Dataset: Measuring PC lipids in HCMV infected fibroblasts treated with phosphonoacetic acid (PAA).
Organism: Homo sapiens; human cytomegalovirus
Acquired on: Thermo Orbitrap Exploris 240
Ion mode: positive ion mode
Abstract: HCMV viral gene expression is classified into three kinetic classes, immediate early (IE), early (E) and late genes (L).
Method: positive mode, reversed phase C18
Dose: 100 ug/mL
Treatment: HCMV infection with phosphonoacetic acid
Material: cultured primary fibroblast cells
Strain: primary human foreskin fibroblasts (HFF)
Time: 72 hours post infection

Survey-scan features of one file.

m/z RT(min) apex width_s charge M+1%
578.441 20.74 6.9e4 8 - -
590.433 20.75 2.2e5 87 - -
530.869 20.75 9.2e4 43 - -
815.584 20.75 7.8e4 10 - -
712.486 20.75 7.3e4 11 - -
304.229 20.75 6.5e4 29 - -
468.005 20.75 6.4e4 13 - -
820.521 20.77 1.7e5 15 - -
778.554 20.79 1.1e5 8 1 69
691.405 20.79 8.6e4 17 - -
221.117 20.79 7.6e4 43 - -
485.467 20.79 6.2e4 10 - -
298.211 20.80 7.8e4 29 - -
252.207 20.80 7.1e4 31 - -
540.447 20.80 6.5e4 7 - -
906.259 20.82 8.3e4 6 - -
574.446 20.83 1.0e5 34 - -
626.282 20.83 9.3e4 40 - -
559.493 20.83 7.5e4 17 - -
564.425 20.83 7.5e4 18 - -
677.389 20.83 6.8e4 6 - -
228.232 20.85 1.9e5 46 - -
444.405 20.87 1.1e5 13 - -
510.052 20.87 7.6e4 18 - -
352.897 20.87 7.2e4 16 - -
473.439 20.87 6.9e4 6 - -
210.185 20.87 6.5e4 17 - -
556.441 20.87 6.4e4 12 - -
872.651 20.88 8.8e4 35 - -
238.103 20.88 8.0e4 46 - -
266.223 20.90 8.2e4 21 - -
393.066 20.90 7.0e4 10 - -
575.175 20.90 6.9e4 10 - -
611.184 20.93 8.1e4 13 - -
251.164 20.93 7.0e4 9 - -
467.494 21.00 8.6e4 33 - -
544.137 21.00 7.7e4 13 - -
533.403 21.00 7.5e4 21 - -
393.066 21.00 7.5e4 8 - -
468.389 21.00 7.0e4 35 - -
687.202 21.01 9.4e4 14 - -
738.550 21.03 1.1e5 80 - -
379.014 21.04 8.5e4 46 - -
238.167 21.06 6.7e4 7 - -
355.070 21.06 6.4e4 5 - -
705.421 21.08 1.2e5 77 - -
719.436 21.08 1.0e5 28 - -
217.107 21.08 6.2e4 43 - -
533.439 21.11 1.1e5 70 - -
298.211 21.11 8.4e4 30 - -
438.379 21.11 7.7e4 35 - -
248.026 21.12 1.0e5 31 - -
614.483 21.12 9.1e4 22 - -
379.917 21.12 6.6e4 24 - -
262.050 21.12 6.6e4 23 - -
206.190 21.14 1.4e5 17 - -
707.491 21.14 1.0e5 7 - -
712.486 21.14 9.1e4 19 - -
815.585 21.14 8.2e4 6 - -
234.185 21.14 7.1e4 29 - -
476.373 21.14 6.6e4 16 - -
625.643 21.16 2.1e5 33 - -
458.420 21.16 1.3e5 46 - -
515.847 21.16 8.4e4 6 - -
907.260 21.16 7.3e4 32 - -
540.447 21.16 6.9e4 6 - -
610.184 21.17 1.8e5 10 - -
465.842 21.17 9.6e4 74 - -
489.313 21.17 8.5e4 56 - -
835.239 21.17 7.0e4 31 - -
437.345 21.17 6.1e4 9 - -
201.204 21.20 1.6e5 12 - -
251.164 21.20 9.3e4 14 - -
657.747 21.20 7.9e4 17 - -
312.326 21.22 8.5e4 25 - -
687.202 21.22 6.6e4 10 - -
324.247 21.24 1.2e5 31 - -
596.609 21.24 8.1e4 40 - -
252.207 21.24 6.6e4 8 - -
419.316 21.25 9.9e4 52 - -
549.876 21.25 7.0e4 13 - -
707.491 21.27 6.9e4 10 - -
709.875 21.27 6.6e4 13 - -
762.218 21.27 6.5e4 11 - -
520.436 21.28 6.9e4 27 - -
545.439 21.30 8.4e4 7 - -
467.382 21.30 7.0e4 40 - -
536.165 21.30 6.6e4 7 - -
544.138 21.32 7.1e4 7 - -
726.502 21.35 8.9e4 40 - -
362.926 21.35 7.0e4 12 - -
556.442 21.36 8.1e4 35 - -
438.379 21.36 7.3e4 30 - -
262.152 21.36 7.1e4 4 - -
238.167 21.36 6.4e4 11 - -
453.785 21.38 1.9e5 66 - -
422.839 21.38 1.0e5 70 - -
431.238 21.38 9.8e4 7 - -
558.451 21.38 8.3e4 55 - -
226.200 21.40 1.1e5 24 - -
547.419 21.40 1.0e5 32 - -
906.259 21.40 7.5e4 25 - -
815.585 21.40 6.3e4 8 - -
363.944 21.41 1.2e5 29 - -
862.647 21.41 1.0e5 13 - -
495.941 21.41 8.6e4 10 - -
779.592 21.41 6.8e4 15 - -
535.824 21.43 1.5e5 55 - -
479.894 21.43 1.3e5 34 - -
799.591 21.46 1.9e5 40 - -
363.790 21.46 9.2e4 35 - -
220.206 21.46 8.9e4 8 - -
211.193 21.46 6.4e4 8 - -
310.231 21.48 4.9e5 567 - -
712.486 21.48 8.0e4 11 - -
496.420 21.48 7.7e4 13 - -
578.441 21.48 7.3e4 13 - -
467.837 21.51 3.5e5 80 - -
589.760 21.53 1.4e5 51 - -
687.201 21.53 8.9e4 10 - -
210.185 21.53 7.8e4 17 - -
241.222 21.53 6.4e4 8 - -
410.788 21.54 1.1e5 49 - -
545.440 21.54 9.7e4 20 - -
559.493 21.54 9.4e4 53 - -
468.816 21.54 8.7e4 40 - -
533.403 21.54 7.5e4 18 - -
574.446 21.57 8.5e4 7 - -
657.747 21.57 7.6e4 15 - -
530.420 21.57 7.5e4 21 - -
593.597 21.59 9.1e4 15 - -
596.609 21.59 8.4e4 29 - -
209.081 21.59 6.3e4 14 - -
521.772 21.61 2.4e5 67 - -
512.416 21.61 9.9e4 56 - -
489.313 21.61 8.7e4 31 - -
470.812 21.62 2.9e5 93 - -
279.093 21.62 1.8e5 14 - -
872.651 21.62 1.1e5 11 - -
614.483 21.62 9.3e4 23 - -
815.585 21.62 8.5e4 7 - -
549.876 21.62 7.3e4 31 - -
709.875 21.62 6.9e4 16 - -
481.889 21.64 5.6e5 96 - -
531.853 21.64 1.9e5 54 - -
214.217 21.65 3.3e5 571 - -
581.830 21.65 1.2e5 51 - -
691.405 21.65 1.2e5 29 - -
422.326 21.65 9.1e4 39 - -
512.849 21.65 8.9e4 18 - -
544.138 21.65 7.8e4 30 - -
558.451 21.65 7.4e4 20 - -
298.211 21.65 7.0e4 6 - -
514.845 21.67 2.2e5 80 - -
252.207 21.67 6.7e4 19 - -
510.052 21.67 6.4e4 16 - -
467.383 21.67 6.3e4 16 - -
719.436 21.69 9.3e4 16 - -
471.796 21.70 1.6e5 74 - -
248.026 21.70 7.6e4 13 - -
540.447 21.70 7.4e4 19 - -
408.787 21.72 1.9e5 38 - -
393.066 21.72 9.7e4 25 - -
312.326 21.72 7.7e4 10 - -
511.847 21.73 2.8e5 73 - -
482.891 21.73 1.1e5 62 - -
724.534 21.73 8.0e4 22 - -
573.900 21.75 2.9e5 71 1 23
467.494 21.75 9.3e4 39 - -
207.186 21.75 8.8e4 40 - -
496.420 21.75 8.3e4 14 - -
712.487 21.75 6.7e4 9 - -
624.236 21.77 1.2e5 23 - -
561.434 21.77 7.4e4 19 - -
377.996 21.77 6.1e4 10 - -
641.888 21.78 1.2e5 19 - -
804.605 21.78 9.4e4 16 - -
626.282 21.78 8.3e4 30 - -
862.647 21.78 7.9e4 14 - -
571.905 21.78 7.0e4 15 - -
547.455 21.78 6.9e4 11 - -
447.347 21.78 6.6e4 7 - -
266.223 21.80 8.2e4 51 - -
306.290 21.81 9.9e4 41 - -
432.280 21.83 2.0e5 5 - -
738.550 21.83 7.6e4 10 - -
707.491 21.83 6.9e4 10 - -
521.403 21.83 6.4e4 9 - -
476.307 21.85 4.7e5 6 1 21
592.354 21.85 1.4e5 5 - -
980.594 21.85 9.3e4 6 - -
548.327 21.85 9.1e4 5 - -
614.484 21.85 8.1e4 9 - -
237.196 21.85 7.8e4 35 - -
520.333 21.86 7.8e5 5 1 18
636.380 21.86 1.8e5 5 - -
876.531 21.86 1.6e5 5 - -
1068.647 21.86 1.4e5 4 - -
1024.620 21.86 1.3e5 6 1 63
1112.673 21.86 1.2e5 6 1 67
565.854 21.86 1.1e5 4 - -
295.957 21.86 9.9e4 41 - -
617.384 21.86 7.3e4 8 2 92
578.338 21.86 6.2e4 13 - -
608.385 21.88 6.3e5 6 1 32
543.340 21.88 1.4e5 6 2 76
680.406 21.88 1.1e5 5 - -
513.322 21.88 7.4e4 10 2 57
652.411 21.89 4.8e5 5 1 36
587.366 21.89 1.4e5 6 - -
724.433 21.89 1.3e5 5 - -
964.584 21.89 1.2e5 7 1 52
1008.610 21.89 8.1e4 8 - -
666.390 21.89 7.7e4 4 - -
491.309 21.89 6.2e4 5 - -
430.914 21.91 3.6e5 21 - -
696.438 21.91 2.9e5 7 1 45
1052.637 21.91 9.2e4 5 - -
768.459 21.91 7.8e4 8 - -
1156.699 21.91 6.3e4 5 - -
740.464 21.93 2.5e5 7 1 40
579.361 21.93 8.0e4 9 2 61
557.348 21.93 6.9e4 10 - -
223.181 21.93 6.7e4 18 - -
784.490 21.94 1.9e5 9 1 40
401.262 21.94 7.7e4 12 - -
593.442 21.94 7.2e4 12 2 48
828.516 21.98 1.4e5 8 1 43
365.105 21.98 1.4e5 9 - -
445.288 21.98 1.4e5 11 2 40
497.381 21.98 8.9e4 13 - -
481.299 21.98 7.9e4 4 - -
650.850 21.98 6.7e4 16 - -
278.245 21.98 6.4e4 23 - -
442.870 21.98 6.4e4 15 - -
872.543 21.99 1.1e5 10 1 53
488.872 21.99 9.0e4 16 - -
651.867 21.99 7.6e4 17 - -
583.879 21.99 7.3e4 14 - -
352.898 21.99 7.2e4 27 - -
718.837 21.99 6.8e4 20 - -
284.910 21.99 6.1e4 17 - -
362.926 22.01 3.6e5 18 - -
467.301 22.01 1.7e5 10 2 45
838.838 22.01 1.4e5 11 - -
582.862 22.01 9.9e4 13 - -
960.595 22.01 9.1e4 9 - -
423.275 22.01 6.3e4 12 2 52
525.325 22.01 6.3e4 12 - -
294.939 22.02 5.5e5 14 - -
566.888 22.02 2.9e5 14 - -
702.863 22.02 2.4e5 14 - -
916.569 22.02 1.1e5 9 - -
974.813 22.02 9.0e4 8 - -
760.823 22.02 8.8e4 14 - -
420.885 22.02 8.2e4 10 - -
828.810 22.02 7.7e4 10 - -
515.891 22.02 7.6e4 21 - -
786.825 22.02 6.7e4 14 - -
248.025 22.02 6.3e4 48 - -
1042.801 22.02 6.2e4 11 - -
634.876 22.04 2.6e5 14 - -
226.952 22.04 2.5e5 11 - -
498.901 22.04 2.2e5 14 - -
489.314 22.04 1.8e5 10 2 53
692.835 22.04 9.4e4 13 - -
511.327 22.06 2.5e5 11 2 60
533.340 22.06 2.3e5 10 2 48
555.354 22.06 2.0e5 12 2 61
770.851 22.06 1.9e5 12 - -
906.825 22.06 1.2e5 9 - -
556.860 22.06 1.0e5 9 - -
547.338 22.06 7.8e4 9 - -
514.875 22.06 7.1e4 18 - -
608.877 22.06 6.5e4 10 - -
599.380 22.07 2.2e5 13 2 53
624.847 22.07 1.1e5 14 - -
896.798 22.07 6.7e4 11 - -
621.393 22.09 1.6e5 17 - -
431.237 22.09 1.2e5 23 1 39
310.913 22.10 8.1e4 21 - -
577.367 22.12 2.2e5 14 2 56
446.888 22.12 8.5e4 31 - -
665.419 22.14 1.1e5 14 - -
621.895 22.14 9.3e4 14 2 43
378.900 22.14 6.9e4 25 - -
643.406 22.15 1.1e5 16 2 75
595.915 22.17 6.6e4 14 - -
665.921 22.18 1.0e5 13 - -
687.432 22.20 1.5e5 9 2 59
323.965 22.20 6.8e4 16 - -
230.211 22.23 6.8e4 42 - -
732.554 22.31 7.7e5 3 1 42
786.601 22.31 7.0e5 5 1 54
758.570 22.31 5.2e5 4 1 41
788.616 22.31 4.0e5 4 1 49
703.575 22.31 2.6e5 4 1 47
790.560 22.31 1.6e5 12 1 37
784.585 22.31 1.5e5 3 - -
746.570 22.31 1.5e5 3 - -
782.569 22.31 1.4e5 3 1 58
706.539 22.31 1.3e5 4 1 33
810.600 22.31 1.2e5 4 - -
808.585 22.31 1.1e5 3 - -
730.538 22.31 1.0e5 3 - -
746.605 22.31 1.0e5 3 - -
813.684 22.31 9.6e4 4 - -
744.554 22.31 8.2e4 3 - -
537.535 22.31 8.1e4 5 - -
704.523 22.31 8.1e4 4 - -
638.656 22.31 6.9e4 4 - -
788.616 22.43 1.0e5 12 - -
703.575 22.43 9.4e4 4 - -
760.585 22.49 3.6e5 5 1 49
786.601 22.49 1.7e5 5 1 50
758.570 22.49 1.3e5 5 - -
733.557 22.49 8.4e4 5 - -
306.852 22.56 6.9e4 23 - -
513.843 22.61 2.0e5 4 1 15
481.889 22.61 8.2e4 4 - -
467.837 22.61 7.2e4 4 - -
513.843 22.80 1.8e5 4 - -
760.585 22.92 5.3e5 4 1 51
786.601 22.92 3.0e5 4 - -
513.842 22.93 1.8e5 4 - -
786.601 22.98 6.6e5 4 1 47
284.295 22.98 5.0e5 4 1 19
732.554 22.98 4.8e5 7 1 50
758.570 22.98 4.3e5 5 1 45
788.616 22.98 2.8e5 9 - -
703.575 22.98 2.1e5 7 - -
813.684 22.98 1.0e5 8 - -
663.454 22.98 8.6e4 4 - -
760.585 23.21 9.0e4 6 - -
760.585 23.32 8.1e4 4 - -
513.842 23.36 1.4e5 5 1 13
288.922 24.59 8.5e4 136 - -
513.842 26.17 6.9e4 4 - -
274.274 26.45 1.2e5 14 - -
760.585 26.48 3.1e5 4 1 59
786.600 26.48 1.9e5 4 - -
732.553 26.48 1.6e5 4 1 42
788.615 26.48 8.6e4 4 - -
758.570 26.48 8.4e4 4 - -
317.172 26.48 7.2e4 22 - -
329.005 26.49 6.8e4 11 - -
295.190 26.51 8.2e4 17 - -
279.093 26.51 7.1e4 10 - -
221.117 26.56 1.6e5 16 - -
499.314 26.56 7.2e4 7 2 77
565.353 26.57 1.0e5 9 2 59
906.259 26.57 7.7e4 287 - -
543.340 26.57 7.0e4 14 - -
277.180 26.59 1.8e5 23 1 24
892.542 26.59 1.7e5 11 - -
936.568 26.59 1.1e5 13 - -
980.595 26.59 9.4e4 12 1 61
587.366 26.59 9.2e4 4 - -
290.269 26.61 8.8e4 15 - -
501.408 26.61 6.8e4 10 - -
207.174 26.61 6.4e4 10 - -
521.327 26.61 6.3e4 14 2 104
848.515 26.62 1.8e5 9 - -
309.206 26.62 1.1e5 24 1 31
327.078 26.62 7.9e4 15 - -
1024.621 26.62 7.5e4 12 1 55
804.489 26.64 1.3e5 12 - -
291.195 26.64 8.9e4 14 - -
893.545 26.64 7.7e4 9 - -
678.479 26.64 6.6e4 13 - -
400.248 26.65 9.2e4 16 - -
217.107 26.65 7.5e4 170 - -
1084.657 26.65 7.3e4 10 - -
760.464 26.67 1.6e5 11 1 56
716.437 26.67 1.5e5 11 1 45
399.251 26.67 1.4e5 19 - -
386.233 26.67 9.5e4 14 - -
672.411 26.67 8.5e4 13 1 59
529.332 26.67 7.5e4 12 - -
296.222 26.67 7.3e4 14 - -
205.086 26.69 1.7e5 22 - -
595.371 26.69 1.3e5 7 2 62
702.536 26.69 1.2e5 13 - -
573.358 26.69 1.1e5 9 2 66
230.211 26.69 1.0e5 12 - -
687.202 26.69 8.8e4 24 - -
612.182 26.69 8.7e4 10 - -
628.384 26.69 6.9e4 8 - -
515.424 26.69 6.4e4 16 - -
600.468 26.70 1.6e5 15 - -
505.356 26.70 9.6e4 14 - -
590.427 26.70 7.5e4 11 - -
529.440 26.70 7.3e4 14 - -
1128.683 26.70 7.1e4 8 - -
361.222 26.70 6.6e4 15 - -
313.143 26.72 4.0e5 14 1 26
372.217 26.72 1.5e5 16 - -
644.494 26.72 1.3e5 7 1 46
544.138 26.72 1.2e5 18 - -
402.358 26.72 1.1e5 14 - -
